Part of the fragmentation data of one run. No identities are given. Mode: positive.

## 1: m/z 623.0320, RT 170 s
623.0323   1.000; 558.0145   0.262; 541.0073   0.096; 540.0038   0.866; 478.9844   0.038; 477.9853   0.331; 475.9900   0.194; 457.9796   0.043; 455.9835   0.161; 415.9671   0.120; 413.9715   0.103; 393.9641   0.163; 351.9518   0.066; 331.9436   0.088; 289.9312   0.050; 125.9654   0.037

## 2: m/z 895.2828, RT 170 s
880.2523   0.117; 878.2579   0.148; 865.2639   0.207; 864.2617   0.848; 840.2166   0.319; 818.2324   0.098; 805.2417   0.191; 804.2391   1.000; 593.0775   0.078; 591.0788   0.132; 424.0903   0.090; 367.0323   0.099; 224.0582   0.080; 214.0364   0.150; 200.1096   0.103; 196.0241   0.195; 171.9853   0.072; 140.0833   0.109

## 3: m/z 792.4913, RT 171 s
792.4908   1.000; 749.4703   0.009; 748.4665   0.019; 680.4078   0.018; 679.4071   0.051; 661.3947   0.011; 643.3817   0.007; 635.3792   0.007; 565.3428   0.014; 564.3399   0.046; 548.3394   0.007; 547.3309   0.026; 546.3295   0.091; 503.3442   0.008; 502.3386   0.025; 404.2547   0.006; 403.2517   0.030; 385.2412   0.007

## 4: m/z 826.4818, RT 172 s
826.4816   0.208; 824.5149   0.118; 772.2931   0.086; 558.2805   0.112; 557.2780   0.365; 468.3380   0.111; 445.1946   0.153; 444.1902   0.599; 384.2874   0.219; 383.2831   1.000; 359.1344   0.252; 331.1391   0.085; 270.1931   0.291; 229.1386   0.165; 199.1261   0.288; 142.0625   0.379; 116.0438   0.116; 114.0644   0.086

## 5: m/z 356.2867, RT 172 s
356.2840   0.082; 218.1375   0.030; 204.1207   0.030; 190.1029   0.053; 163.1261   0.027; 148.0532   0.074; 147.0937   0.030; 135.0906   0.027; 133.0751   0.043; 122.0698   0.182; 109.0743   0.059; 107.0579   0.026; 106.0457   0.112; 105.0414   1.000; 103.0266   0.035; 97.0722   0.034; 95.0555   0.068; 81.0388   0.035

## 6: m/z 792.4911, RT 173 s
792.4913   1.000; 749.4668   0.011; 748.4650   0.023; 680.4109   0.018; 679.4055   0.046; 661.3932   0.013; 643.3848   0.006; 635.3782   0.008; 617.3687   0.006; 565.3426   0.016; 564.3395   0.047; 547.3317   0.030; 546.3290   0.097; 503.3403   0.006; 502.3385   0.023; 404.2537   0.008; 403.2514   0.036; 385.2404   0.009

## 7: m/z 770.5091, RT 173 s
770.5098   0.586; 753.5009   0.534; 752.4984   1.000; 726.4822   0.173; 621.4019   0.230; 619.4081   0.188; 542.3557   0.144; 524.3450   0.264; 400.2537   0.205; 369.2105   0.235; 364.2608   0.200; 363.2562   0.783; 335.2600   0.205; 239.1611   0.262; 211.1640   0.141; 193.1512   0.242; 144.0418   0.305; 134.0717   0.229

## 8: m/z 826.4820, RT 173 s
826.4822   0.224; 824.5189   0.108; 598.3312   0.093; 558.2815   0.161; 557.2781   0.391; 513.2746   0.116; 468.3383   0.135; 445.1942   0.176; 444.1904   0.698; 384.2867   0.258; 383.2832   1.000; 359.1347   0.327; 331.1365   0.086; 270.1940   0.300; 229.1386   0.171; 199.1259   0.474; 142.0627   0.412; 116.0437   0.158

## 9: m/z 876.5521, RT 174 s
876.5525   1.000; 860.5477   0.089; 859.5450   0.364; 858.5422   0.641; 726.4565   0.086; 725.4507   0.201; 649.4053   0.118; 648.4017   0.213; 630.3918   0.060; 487.3135   0.049; 470.3061   0.109; 469.3028   0.336; 441.3068   0.172; 371.2345   0.078; 370.2309   0.359; 257.1362   0.101; 229.1392   0.128; 134.0722   0.046

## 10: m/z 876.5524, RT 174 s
876.5516   1.000; 860.5479   0.109; 859.5443   0.363; 858.5413   0.637; 726.4547   0.082; 725.4508   0.192; 649.4050   0.110; 648.4014   0.227; 630.3912   0.075; 487.3135   0.050; 470.3047   0.105; 469.3027   0.335; 442.3096   0.050; 441.3067   0.217; 371.2335   0.094; 370.2306   0.405; 257.1361   0.117; 229.1394   0.132

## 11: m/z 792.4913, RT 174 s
792.4911   1.000; 749.4652   0.009; 748.4639   0.019; 681.4114   0.005; 680.4083   0.018; 679.4058   0.042; 662.3983   0.005; 661.3962   0.010; 643.3885   0.006; 635.3800   0.006; 565.3414   0.013; 564.3393   0.047; 547.3319   0.022; 546.3287   0.074; 503.3427   0.006; 502.3380   0.019; 403.2499   0.023; 385.2454   0.005

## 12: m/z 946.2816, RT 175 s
946.2797   1.000; 913.3035   0.118; 912.3026   0.357; 911.3073   0.309; 910.3051   0.711; 888.2604   0.042; 886.2632   0.089; 852.2819   0.112; 851.2834   0.104; 850.2823   0.220; 581.1153   0.043; 482.1631   0.090; 481.1572   0.339; 454.1225   0.077; 453.1238   0.056; 452.1242   0.237; 422.1358   0.042; 421.1358   0.266

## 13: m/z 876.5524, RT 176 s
876.5511   1.000; 860.5462   0.099; 859.5437   0.367; 858.5402   0.629; 726.4530   0.081; 725.4499   0.183; 649.4048   0.102; 648.4008   0.243; 630.3901   0.079; 470.3059   0.112; 469.3021   0.366; 442.3097   0.060; 441.3062   0.199; 371.2332   0.097; 370.2304   0.382; 257.1357   0.108; 229.1388   0.125; 134.0717   0.051

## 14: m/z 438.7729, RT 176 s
430.2673   0.152; 429.7658   0.269; 371.2330   0.264; 370.2309   0.771; 368.2224   0.320; 367.7195   0.585; 345.2074   0.251; 317.2117   0.271; 313.6826   0.194; 299.6839   0.150; 257.1367   0.279; 247.1400   0.137; 246.1344   0.875; 229.1390   0.277; 180.0822   0.212; 134.0715   1.000; 132.0766   0.168; 105.0415   0.328

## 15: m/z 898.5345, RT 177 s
898.5334   1.000; 895.4417   0.023; 894.4409   0.015; 880.5240   0.016; 864.2623   0.020; 804.2386   0.025; 739.4540   0.029; 738.4515   0.129; 737.4487   0.334; 720.4384   0.014; 719.4384   0.030; 671.3876   0.020; 670.3820   0.037; 653.3790   0.017; 652.3732   0.063; 510.3017   0.020; 509.2971   0.085; 491.2857   0.058

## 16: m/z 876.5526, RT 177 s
876.5523   1.000; 860.5491   0.096; 859.5441   0.357; 858.5414   0.631; 726.4530   0.081; 725.4503   0.199; 649.4050   0.104; 648.4021   0.250; 630.3903   0.077; 487.3133   0.051; 470.3063   0.103; 469.3019   0.358; 442.3097   0.059; 441.3069   0.216; 371.2345   0.104; 370.2304   0.423; 257.1361   0.127; 229.1391   0.129

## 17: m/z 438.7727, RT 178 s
429.7677   0.216; 371.2334   0.262; 370.2301   0.888; 368.2224   0.313; 367.7195   0.541; 345.2079   0.234; 317.2124   0.338; 313.6845   0.143; 299.6851   0.214; 257.1360   0.291; 247.1395   0.141; 246.1343   0.787; 229.1398   0.311; 180.0816   0.214; 135.0763   0.127; 134.0718   1.000; 132.0772   0.130; 105.0414   0.324

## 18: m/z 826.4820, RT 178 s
826.4819   0.138; 558.2803   0.113; 557.2780   0.318; 513.2756   0.110; 468.3399   0.178; 431.1776   0.071; 430.1745   0.261; 397.2991   0.127; 383.2829   0.076; 359.1355   0.205; 331.1389   0.082; 270.1932   0.160; 200.1292   0.140; 199.1260   1.000; 171.1285   0.105; 156.0801   0.175; 128.0815   0.105; 116.0435   0.097

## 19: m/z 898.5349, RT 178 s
898.5346   1.000; 895.4418   0.027; 894.4350   0.017; 864.2602   0.015; 804.2374   0.017; 739.4562   0.036; 738.4522   0.131; 737.4492   0.347; 719.4377   0.033; 670.3815   0.030; 653.3788   0.020; 652.3734   0.048; 583.3434   0.018; 562.3655   0.021; 561.3625   0.061; 510.3013   0.024; 509.2962   0.079; 491.2850   0.049

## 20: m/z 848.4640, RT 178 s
848.4635   1.000; 846.4581   0.018; 845.5789   0.014; 845.1965   0.011; 844.5744   0.008; 827.5652   0.009; 826.5604   0.009; 696.3294   0.022; 695.3268   0.074; 694.3259   0.170; 597.2758   0.008; 580.2570   0.016; 579.2610   0.042; 562.3675   0.012; 561.3597   0.035; 472.2300   0.007; 470.1660   0.007; 437.3217   0.008

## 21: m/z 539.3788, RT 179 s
512.3865   0.290; 511.3819   0.797; 440.3428   0.260; 312.2426   0.471; 294.2320   0.461; 272.1480   0.495; 266.2350   0.261; 254.1362   0.260; 246.1302   0.705; 240.2177   0.511; 228.1187   0.228; 223.1893   1.000; 201.1058   0.730; 200.1213   0.328; 175.0876   0.604; 155.0956   0.554; 155.0591   0.468; 129.0409   0.329

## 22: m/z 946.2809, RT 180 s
946.2802   1.000; 913.3048   0.103; 912.3030   0.277; 911.3069   0.276; 910.3038   0.614; 888.2561   0.051; 886.2605   0.056; 852.2784   0.076; 851.2838   0.079; 850.2833   0.191; 581.1141   0.101; 482.1620   0.081; 481.1582   0.381; 454.1199   0.084; 453.1252   0.060; 452.1224   0.248; 421.1353   0.181; 352.1658   0.050

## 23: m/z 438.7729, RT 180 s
429.7665   0.225; 371.2334   0.200; 370.2305   0.733; 368.2216   0.243; 367.7207   0.560; 345.2081   0.245; 317.2126   0.241; 313.6838   0.146; 299.2024   0.137; 257.1360   0.244; 247.1385   0.151; 246.1344   0.733; 229.1396   0.281; 180.0821   0.189; 134.0720   1.000; 132.0761   0.120; 105.0413   0.319; 98.0309   0.122

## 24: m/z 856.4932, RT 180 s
838.4800   0.113; 570.2799   0.077; 569.2782   0.222; 460.1853   0.140; 442.1753   0.305; 430.1746   0.083; 398.3030   0.250; 397.2996   1.000; 359.1339   0.132; 270.1937   0.250; 243.1555   0.141; 229.1391   0.097; 211.1270   0.390; 199.1257   0.116; 183.1295   0.162; 156.0798   0.178; 121.0385   0.141; 116.0434   0.088

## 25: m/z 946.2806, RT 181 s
946.2809   1.000; 913.3055   0.118; 912.3033   0.298; 911.3059   0.277; 910.3036   0.637; 886.2593   0.063; 852.2806   0.096; 851.2855   0.100; 850.2825   0.207; 583.1121   0.054; 581.1149   0.109; 482.1619   0.093; 481.1580   0.430; 454.1207   0.110; 453.1255   0.072; 452.1223   0.333; 421.1350   0.216; 352.1648   0.066

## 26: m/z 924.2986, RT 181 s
924.2969   0.080; 866.2745   0.072; 864.2774   0.088; 625.1930   0.096; 623.1959   0.139; 587.2177   0.124; 466.1174   0.067; 399.1522   0.324; 242.0699   0.498; 225.0607   0.124; 224.0579   1.000; 214.0365   0.277; 200.1103   0.239; 196.0243   0.261; 189.9984   0.072; 171.9859   0.079; 158.0955   0.072; 140.0830   0.321

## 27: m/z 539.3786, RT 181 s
512.3853   0.257; 511.3824   0.861; 440.3416   0.289; 312.2426   0.518; 294.2315   0.516; 272.1487   0.578; 266.2358   0.371; 254.1364   0.339; 246.1302   0.666; 240.2169   0.529; 223.1894   1.000; 201.1052   0.797; 200.1215   0.334; 183.0929   0.262; 175.0873   0.698; 155.0951   0.699; 155.0591   0.507; 129.0404   0.422

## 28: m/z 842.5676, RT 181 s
842.5672   1.000; 826.5626   0.084; 825.5607   0.352; 824.5577   0.646; 692.4691   0.083; 691.4648   0.188; 615.4197   0.112; 614.4164   0.262; 596.4067   0.069; 436.3200   0.120; 435.3169   0.350; 408.3244   0.055; 407.3220   0.216; 342.1619   0.061; 337.2478   0.061; 336.2444   0.358; 257.1357   0.093; 229.1391   0.117

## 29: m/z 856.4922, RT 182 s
856.4918   0.086; 838.4840   0.126; 570.2805   0.081; 569.2788   0.229; 460.1867   0.156; 442.1746   0.315; 398.3033   0.256; 397.2995   1.000; 359.1345   0.107; 270.1943   0.256; 243.1553   0.114; 229.1397   0.098; 211.1271   0.347; 199.1261   0.097; 183.1297   0.196; 156.0798   0.175; 121.0382   0.124; 116.0437   0.085

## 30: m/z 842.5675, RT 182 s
842.5673   1.000; 826.5635   0.096; 825.5603   0.352; 824.5566   0.615; 692.4693   0.081; 691.4656   0.213; 615.4182   0.107; 614.4170   0.264; 596.4058   0.086; 436.3204   0.118; 435.3169   0.376; 407.3202   0.244; 342.1612   0.108; 337.2480   0.082; 336.2446   0.401; 257.1362   0.120; 245.1019   0.068; 229.1390   0.117

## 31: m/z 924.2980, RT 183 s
924.3002   0.082; 866.2737   0.067; 864.2758   0.092; 625.1916   0.099; 623.1950   0.126; 587.2184   0.103; 400.1547   0.065; 399.1523   0.300; 243.0726   0.066; 242.0697   0.512; 225.0610   0.126; 224.0576   1.000; 214.0364   0.247; 200.1100   0.204; 196.0243   0.238; 189.9984   0.076; 158.0953   0.069; 140.0828   0.299

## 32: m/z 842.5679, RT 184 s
842.5672   1.000; 826.5620   0.096; 825.5596   0.349; 824.5568   0.648; 692.4680   0.087; 691.4655   0.193; 632.3320   0.132; 615.4192   0.102; 614.4164   0.278; 436.3207   0.111; 435.3171   0.373; 407.3215   0.236; 342.1616   0.268; 336.2445   0.407; 257.1360   0.112; 245.1028   0.170; 229.1389   0.117; 164.0855   0.134

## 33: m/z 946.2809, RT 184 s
946.2800   1.000; 913.3054   0.113; 912.3033   0.308; 911.3054   0.293; 910.3030   0.696; 886.2589   0.063; 852.2819   0.096; 851.2808   0.096; 850.2826   0.198; 581.1140   0.116; 561.3589   0.057; 482.1618   0.084; 481.1578   0.395; 454.1210   0.092; 453.1261   0.075; 452.1230   0.292; 421.1353   0.208; 352.1644   0.071

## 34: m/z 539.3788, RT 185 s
512.3856   0.350; 511.3814   0.796; 440.3410   0.272; 312.2406   0.541; 294.2311   0.462; 272.1477   0.528; 266.2350   0.321; 254.1358   0.359; 246.1303   0.668; 240.2170   0.560; 223.1899   1.000; 201.1055   0.707; 200.1212   0.280; 183.0928   0.342; 175.0869   0.697; 155.0958   0.803; 155.0590   0.497; 129.0403   0.379

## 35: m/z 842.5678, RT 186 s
842.5670   1.000; 826.5627   0.089; 825.5600   0.343; 824.5563   0.643; 692.4686   0.079; 691.4656   0.193; 615.4191   0.101; 614.4164   0.248; 596.4057   0.078; 436.3200   0.099; 435.3170   0.330; 407.3211   0.193; 342.1608   0.173; 336.2440   0.348; 257.1356   0.102; 245.1031   0.107; 229.1389   0.111; 164.0852   0.084

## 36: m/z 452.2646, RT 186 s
452.2646   0.041; 418.2843   0.321; 417.2896   0.292; 416.2864   1.000; 400.2742   0.030; 398.2769   0.094; 386.2545   0.076; 385.2477   0.094; 384.2595   0.266; 380.3098   0.063; 348.2844   0.033; 121.0791   0.041; 120.0754   0.433; 103.0669   0.046; 102.0626   0.729; 95.0556   0.039; 88.0445   0.105; 70.0312   0.059

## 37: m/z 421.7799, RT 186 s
420.2748   0.262; 419.2711   1.000; 407.3202   0.028; 351.2291   0.045; 350.7271   0.081; 336.2450   0.089; 311.2231   0.028; 283.2252   0.036; 257.1354   0.027; 229.1391   0.040; 212.1470   0.095; 134.0715   0.122

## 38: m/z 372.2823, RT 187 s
372.2819   0.023; 286.2042   0.037; 190.1403   0.023; 148.0528   0.042; 122.0702   0.229; 121.0750   0.024; 120.0544   0.029; 107.0566   0.023; 106.0451   0.091; 105.0414   1.000; 103.0254   0.027; 95.0552   0.028; 81.0379   0.030; 79.0218   0.020

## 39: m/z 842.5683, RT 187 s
842.5671   1.000; 826.5602   0.104; 825.5594   0.375; 824.5565   0.665; 691.4654   0.197; 632.3332   0.083; 615.4193   0.109; 614.4161   0.260; 436.3197   0.114; 435.3172   0.384; 407.3208   0.234; 342.1603   0.206; 337.2474   0.083; 336.2442   0.385; 257.1356   0.115; 245.1027   0.129; 229.1387   0.129; 164.0853   0.091

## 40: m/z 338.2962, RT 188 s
338.2968   0.344; 270.2297   0.209; 268.2122   0.227; 254.2328   0.297; 252.2192   0.578; 184.1500   0.266; 182.1346   0.212; 170.1331   0.397; 156.1164   0.348; 147.0938   0.318; 123.0908   0.334; 121.0753   0.323; 109.0734   0.196; 95.0558   0.448; 93.0393   0.202; 88.0811   1.000; 81.0379   0.471; 71.0523   0.218

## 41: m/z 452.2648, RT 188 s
449.2808   0.037; 418.2844   0.306; 417.2901   0.221; 416.2869   1.000; 400.2581   0.058; 398.2742   0.085; 386.2538   0.089; 385.2581   0.085; 384.2586   0.292; 380.3101   0.069; 364.2752   0.037; 348.2841   0.035; 120.0758   0.421; 105.0423   0.044; 103.0652   0.049; 102.0623   0.690; 88.0448   0.078; 70.0312   0.056

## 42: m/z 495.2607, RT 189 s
495.2595   0.164; 468.2661   0.190; 467.2644   0.666; 382.1717   0.193; 354.1761   0.076; 336.1654   0.130; 286.1096   0.069; 280.1355   0.144; 269.1017   0.103; 268.0983   0.792; 213.0712   0.124; 212.0679   1.000; 211.1162   0.185; 200.1463   0.103; 155.0050   0.231; 129.0230   0.093; 127.0071   0.271; 97.0352   0.366

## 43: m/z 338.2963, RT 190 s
338.2942   0.235; 270.2296   0.231; 254.2330   0.211; 252.2178   0.404; 184.1503   0.230; 170.1331   0.305; 156.1160   0.336; 147.0936   0.273; 135.0924   0.254; 123.0909   0.318; 121.0751   0.292; 116.0436   1.000; 98.0306   0.841; 95.0559   0.426; 88.0813   0.979; 83.0535   0.273; 81.0376   0.445; 71.0516   0.229

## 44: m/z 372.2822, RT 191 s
286.2038   0.024; 258.1716   0.022; 148.0523   0.057; 123.0735   0.022; 122.0702   0.244; 120.0541   0.029; 109.0725   0.021; 106.0451   0.073; 105.0415   1.000; 103.0258   0.027; 95.0555   0.027; 81.0377   0.022

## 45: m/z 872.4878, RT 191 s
872.4876   0.229; 630.3216   0.088; 603.2844   0.074; 537.3986   0.103; 484.2765   0.164; 476.1810   0.140; 453.3465   0.279; 452.3438   1.000; 397.2996   0.085; 358.1751   0.111; 357.1729   0.420; 326.2427   0.138; 325.2387   0.729; 243.1558   0.284; 213.1426   0.162; 156.0799   0.264; 116.0437   0.327; 100.0826   0.103

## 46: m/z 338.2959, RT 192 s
252.2182   0.111; 170.1334   0.079; 156.1157   0.099; 149.1092   0.152; 135.0922   0.107; 123.0905   0.139; 121.0751   0.097; 116.0436   1.000; 111.0892   0.189; 109.0731   0.098; 107.0575   0.087; 98.0306   0.769; 97.0715   0.083; 95.0558   0.163; 88.0812   0.357; 83.0536   0.176; 81.0376   0.138; 69.0359   0.110

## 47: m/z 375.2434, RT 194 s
375.2433   1.000; 304.2137   0.007; 249.0959   0.032; 148.0526   0.009; 123.0739   0.008; 122.0699   0.028; 106.0450   0.041; 105.0414   0.147; 95.0555   0.005

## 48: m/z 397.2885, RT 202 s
291.2200   0.056; 271.1397   0.095; 247.1909   0.189; 209.1001   0.053; 165.0699   0.308; 147.0568   0.127; 135.0554   0.046; 133.0607   0.090; 122.0416   0.072; 121.0384   1.000; 119.0598   0.036; 119.0220   0.038; 103.0252   0.036; 93.0397   0.109; 91.0239   0.042; 89.0289   0.139; 85.0701   0.069; 71.0509   0.050

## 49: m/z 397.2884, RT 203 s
395.2332   0.096; 363.2048   0.051; 291.2224   0.043; 271.1420   0.090; 247.1912   0.189; 209.1000   0.063; 165.0699   0.325; 147.0563   0.109; 135.0550   0.045; 133.0609   0.057; 122.0424   0.112; 121.0385   1.000; 103.0266   0.051; 93.0395   0.093; 91.0238   0.063; 89.0285   0.112; 85.0700   0.085; 71.0515   0.062

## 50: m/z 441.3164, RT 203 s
377.2048   0.077; 361.2068   0.232; 315.1704   0.078; 291.2199   0.146; 248.1946   0.114; 247.1913   0.452; 209.0998   0.088; 165.0696   0.413; 149.0741   0.112; 147.0576   0.157; 135.0557   0.080; 133.0607   0.219; 122.0417   0.109; 121.0385   1.000; 119.0597   0.086; 93.0388   0.082; 91.0239   0.085; 89.0287   0.334

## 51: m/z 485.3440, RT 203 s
452.2456   0.147; 450.2479   0.380; 376.1691   0.139; 375.1655   1.000; 319.0998   0.668; 292.2236   0.124; 291.2210   0.367; 263.0334   0.305; 248.1956   0.148; 247.1905   0.563; 165.0694   0.404; 149.0721   0.147; 147.0570   0.260; 133.0611   0.309; 121.0384   0.904; 120.0758   0.203; 102.0624   0.265; 89.0291   0.335

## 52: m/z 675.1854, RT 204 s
675.1861   0.069; 455.1318   0.073; 453.1327   0.077; 437.1255   0.156; 419.1149   0.070; 417.1552   0.059; 224.0406   0.068; 223.0372   0.582; 216.0703   0.068; 215.0682   0.608; 199.0432   0.068; 198.0401   0.642; 196.0437   0.113; 195.0400   1.000; 184.0231   0.209; 180.0286   0.059; 166.0114   0.050; 86.0651   0.079

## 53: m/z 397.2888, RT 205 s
395.2332   0.215; 377.2225   0.064; 363.2078   0.123; 271.1407   0.063; 247.1928   0.144; 165.0695   0.283; 149.0721   0.061; 148.0900   0.053; 147.0573   0.100; 133.0611   0.061; 122.0425   0.071; 121.0385   1.000; 105.0402   0.073; 103.0261   0.046; 93.0401   0.101; 91.0240   0.045; 89.0292   0.135; 85.0691   0.067

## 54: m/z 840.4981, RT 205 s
840.4969   0.276; 598.3307   0.093; 572.2963   0.159; 571.2941   0.417; 513.2753   0.085; 482.3545   0.130; 445.1938   0.200; 444.1905   0.705; 398.3030   0.263; 397.2998   1.000; 359.1345   0.240; 270.1936   0.304; 243.1555   0.146; 213.1429   0.261; 182.0978   0.080; 156.0798   0.463; 128.0816   0.107; 116.0437   0.145

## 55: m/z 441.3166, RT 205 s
377.1989   0.157; 362.2087   0.108; 361.2057   0.498; 291.2234   0.161; 248.1925   0.082; 247.1912   0.363; 209.0996   0.083; 165.0697   0.367; 149.0724   0.096; 147.0570   0.255; 135.0571   0.090; 133.0600   0.184; 122.0409   0.093; 121.0387   1.000; 119.0589   0.083; 93.0389   0.141; 91.0229   0.102; 89.0291   0.225

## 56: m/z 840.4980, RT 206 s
840.4976   0.266; 598.3309   0.085; 572.2970   0.155; 571.2936   0.401; 482.3549   0.118; 445.1942   0.188; 444.1906   0.695; 398.3036   0.261; 397.2998   1.000; 359.1346   0.270; 331.1379   0.083; 270.1937   0.332; 243.1555   0.159; 213.1429   0.246; 182.0981   0.095; 156.0797   0.454; 128.0817   0.124; 116.0438   0.157

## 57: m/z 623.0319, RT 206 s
623.0321   1.000; 583.2914   0.052; 558.0146   0.253; 541.0068   0.093; 540.0046   0.811; 537.2487   0.111; 478.9864   0.036; 477.9860   0.315; 475.9903   0.166; 457.9793   0.045; 455.9833   0.160; 415.9666   0.100; 413.9717   0.101; 393.9638   0.168; 373.9579   0.038; 351.9516   0.061; 331.9440   0.093; 289.9318   0.051

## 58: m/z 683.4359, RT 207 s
683.4358   1.000; 591.2620   0.019; 446.2975   0.019; 403.2161   0.024; 375.2436   0.033; 337.2079   0.012; 276.1116   0.024; 248.1152   0.020; 223.0376   0.014; 217.0845   0.014; 215.0690   0.015; 200.0354   0.009; 198.0404   0.017; 197.0377   0.009; 196.0436   0.013; 195.0408   0.026; 164.0842   0.019; 156.0799   0.029

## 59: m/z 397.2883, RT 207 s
395.2360   0.151; 377.2216   0.099; 363.2070   0.145; 247.1906   0.137; 209.1008   0.078; 165.0689   0.261; 149.0749   0.058; 148.0911   0.082; 147.0571   0.145; 135.0553   0.072; 133.0621   0.052; 122.0438   0.059; 121.0382   1.000; 119.0582   0.087; 105.0416   0.078; 93.0391   0.163; 89.0302   0.099; 85.0695   0.060

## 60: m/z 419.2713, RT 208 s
419.2713   1.000; 397.2997   0.020; 359.1346   0.023; 339.2237   0.020; 331.1383   0.048; 293.1245   0.038; 270.1925   0.020; 243.1560   0.020; 201.1054   0.012; 182.0439   0.087; 154.0459   0.019; 150.0681   0.016; 137.1082   0.027; 126.9962   0.022; 121.0384   0.044; 116.0438   0.049; 100.0831   0.146; 98.9975   0.016

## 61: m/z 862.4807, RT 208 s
862.4803   1.000; 860.5649   0.014; 859.5621   0.023; 858.5637   0.010; 842.5609   0.013; 841.5543   0.035; 840.5516   0.023; 709.3464   0.025; 708.3420   0.069; 697.4773   0.011; 594.2816   0.025; 593.2772   0.070; 444.1937   0.013; 375.2443   0.010; 281.2105   0.015; 229.1415   0.010; 228.1439   0.025; 144.0410   0.021

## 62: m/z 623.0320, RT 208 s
623.0319   1.000; 558.0142   0.299; 541.0055   0.098; 540.0042   0.917; 537.2479   0.063; 477.9862   0.312; 475.9903   0.180; 457.9791   0.052; 455.9834   0.162; 415.9682   0.107; 413.9726   0.117; 393.9643   0.187; 351.9522   0.059; 331.9437   0.087; 289.9320   0.050

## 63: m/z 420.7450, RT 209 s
397.2994   0.264; 359.1337   0.208; 355.2504   0.075; 339.2224   0.077; 332.1408   0.072; 331.1378   0.351; 293.1239   0.177; 270.1935   0.203; 243.1559   0.185; 201.1060   0.099; 182.0439   0.442; 150.0687   0.074; 137.1079   0.195; 126.9959   0.080; 121.0385   0.250; 116.0434   0.349; 101.0864   0.074; 100.0828   1.000

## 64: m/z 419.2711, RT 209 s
419.2711   1.000; 397.2998   0.021; 359.1338   0.019; 339.2222   0.022; 331.1383   0.063; 293.1246   0.033; 270.1931   0.021; 243.1556   0.021; 182.0439   0.101; 154.0466   0.020; 150.0690   0.017; 137.1081   0.032; 126.9959   0.031; 121.0385   0.051; 116.0435   0.054; 101.0859   0.016; 100.0830   0.168; 98.9971   0.017

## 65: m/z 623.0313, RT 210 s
623.0320   1.000; 558.0154   0.260; 541.0062   0.085; 540.0037   0.776; 537.2488   0.088; 478.9823   0.038; 477.9850   0.322; 475.9897   0.157; 457.9772   0.046; 455.9829   0.136; 415.9666   0.101; 413.9712   0.119; 393.9649   0.164; 353.9471   0.042; 351.9522   0.068; 338.2136   0.046; 331.9444   0.088; 289.9317   0.052

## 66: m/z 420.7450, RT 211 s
418.3032   0.099; 398.3025   0.099; 397.2982   0.301; 359.1338   0.236; 355.2505   0.118; 339.2224   0.122; 332.1417   0.082; 331.1387   0.353; 293.1251   0.104; 270.1929   0.204; 243.1557   0.198; 201.1047   0.146; 182.0439   0.425; 137.1079   0.179; 126.9952   0.089; 121.0380   0.204; 116.0437   0.356; 100.0829   1.000

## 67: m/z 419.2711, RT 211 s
419.2708   1.000; 397.2985   0.042; 359.1344   0.046; 339.2224   0.029; 331.1380   0.118; 293.1231   0.037; 270.1934   0.038; 243.1557   0.040; 182.0437   0.191; 154.0461   0.046; 150.0684   0.032; 137.1081   0.075; 126.9958   0.051; 121.0380   0.106; 116.0435   0.107; 101.0867   0.026; 100.0828   0.333; 98.9972   0.034

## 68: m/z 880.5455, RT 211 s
880.5439   1.000; 878.5511   0.026; 877.5555   0.052; 860.5463   0.020; 859.5426   0.049; 858.5439   0.022; 836.5201   0.016; 767.4587   0.027; 652.3939   0.027; 635.3866   0.016; 634.3826   0.042; 470.3047   0.042; 469.3028   0.044; 442.3111   0.017; 441.3085   0.021; 371.2339   0.030; 370.2294   0.053; 144.0420   0.022

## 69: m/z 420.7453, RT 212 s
418.3029   0.160; 397.2993   0.305; 382.3250   0.084; 359.1345   0.265; 355.2504   0.118; 332.1418   0.107; 331.1381   0.382; 270.1933   0.239; 243.1554   0.230; 201.1051   0.115; 182.0434   0.486; 137.1084   0.210; 126.9955   0.090; 121.0385   0.240; 120.0756   0.119; 116.0435   0.371; 102.0621   0.185; 100.0830   1.000

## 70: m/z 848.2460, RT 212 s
848.2452   0.264; 790.2218   0.366; 788.2227   0.437; 754.2453   0.185; 752.2458   0.365; 564.1823   0.271; 563.0654   0.457; 562.0706   0.202; 561.0671   0.638; 525.0896   0.292; 355.0337   0.210; 337.0221   0.606; 207.0159   0.212; 200.1102   0.279; 184.0231   1.000; 171.9857   0.487; 166.0108   0.281; 140.0829   0.663

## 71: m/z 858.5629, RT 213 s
858.5623   0.500; 842.5600   0.147; 841.5563   0.604; 840.5536   1.000; 814.5365   0.141; 708.3424   0.160; 707.4596   0.308; 697.4760   0.301; 679.4646   0.188; 653.4482   0.158; 593.2773   0.156; 582.4115   0.276; 423.3170   0.132; 281.2111   0.356; 229.1411   0.210; 228.1438   0.468; 144.0421   0.480; 134.0717   0.160

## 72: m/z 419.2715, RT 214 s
419.2713   1.000; 382.3251   0.031; 359.1342   0.015; 350.2995   0.013; 331.1390   0.035; 293.1255   0.035; 182.0441   0.061; 154.0458   0.016; 150.0689   0.014; 137.1090   0.028; 126.9955   0.019; 121.0381   0.034; 120.0756   0.026; 116.0435   0.030; 102.0629   0.048; 100.0832   0.120; 99.0141   0.013; 88.0450   0.016

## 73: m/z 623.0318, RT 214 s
623.0319   1.000; 558.0154   0.287; 541.0068   0.101; 540.0046   0.855; 478.9832   0.039; 477.9855   0.338; 475.9904   0.186; 457.9812   0.048; 455.9828   0.166; 415.9661   0.118; 413.9713   0.124; 393.9642   0.209; 353.9472   0.047; 351.9508   0.079; 331.9444   0.098; 291.9263   0.040; 289.9314   0.060; 269.9249   0.039

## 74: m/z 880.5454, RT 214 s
880.5447   1.000; 878.5474   0.020; 877.5615   0.026; 859.5438   0.037; 858.5389   0.017; 836.5176   0.017; 767.4613   0.017; 728.4541   0.012; 652.3911   0.023; 635.3867   0.012; 634.3810   0.042; 470.3040   0.017; 469.2999   0.020; 442.3076   0.013; 441.3100   0.014; 371.2377   0.013; 370.2306   0.031; 144.0424   0.021

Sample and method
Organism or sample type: Lyngbya sp.
MS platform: impact HD
Study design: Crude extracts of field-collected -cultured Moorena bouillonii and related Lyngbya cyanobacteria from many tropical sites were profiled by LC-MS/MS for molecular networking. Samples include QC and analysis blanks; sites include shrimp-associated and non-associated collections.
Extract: dichloromethane-methanol (2:1)
Setting: Puerto Rico
Material: cyanobacterial biomass
Project: Moorena bouillonii extracts
Repository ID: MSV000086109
